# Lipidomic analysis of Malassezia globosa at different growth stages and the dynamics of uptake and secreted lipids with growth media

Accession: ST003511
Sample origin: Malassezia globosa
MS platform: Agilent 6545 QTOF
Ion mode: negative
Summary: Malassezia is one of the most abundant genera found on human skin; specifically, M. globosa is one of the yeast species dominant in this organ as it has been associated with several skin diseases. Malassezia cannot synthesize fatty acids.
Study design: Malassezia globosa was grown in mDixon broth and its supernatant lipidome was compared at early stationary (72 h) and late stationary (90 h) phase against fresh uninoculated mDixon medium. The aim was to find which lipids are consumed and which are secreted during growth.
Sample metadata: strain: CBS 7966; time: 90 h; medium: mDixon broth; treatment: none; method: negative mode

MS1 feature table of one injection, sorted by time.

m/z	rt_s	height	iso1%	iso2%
730.617	1029	9.5e2	-	-
249.021	1029	1.5e3	-	-
461.331	1029	1.1e3	-	-
161.008	1029	8.4e2	-	-
558.336	1030	1.2e3	-	-
123.902	1030	1.1e3	-	-
501.308	1030	8.8e2	-	-
257.938	1030	1.1e3	-	-
416.327	1031	1.0e3	-	-
428.307	1031	1.0e3	-	-
128.999	1032	1.4e3	-	-
218.052	1032	1.1e3	-	-
515.352	1032	8.9e2	-	-
429.303	1033	1.8e3	31	-
429.285	1033	8.7e2	-	-
206.014	1033	1.2e3	-	-
529.322	1034	9.7e2	-	-
335.013	1034	1.3e3	-	-
474.313	1034	9.2e2	-	-
490.319	1035	1.0e3	-	-
443.321	1035	9.2e2	-	-
160.009	1035	1.3e3	-	-
158.976	1035	1.1e3	-	-
223.029	1035	9.5e2	-	-
312.173	1035	8.7e2	-	-
161.005	1035	8.6e2	-	-
504.323	1036	1.0e3	-	-
501.325	1036	1.0e3	-	-
457.302	1036	1.1e3	-	-
177.016	1036	1.3e3	-	-
104.021	1037	8.4e2	-	-
513.329	1038	1.7e3	-	-
969.006	1038	1.2e3	-	-
154.983	1038	8.7e2	-	-
458.318	1038	9.6e2	-	-
505.322	1038	8.6e2	-	-
430.307	1039	9.7e2	-	-
109.041	1040	1.1e3	-	-
213.015	1040	1.0e3	-	-
201.056	1040	9.6e2	-	-
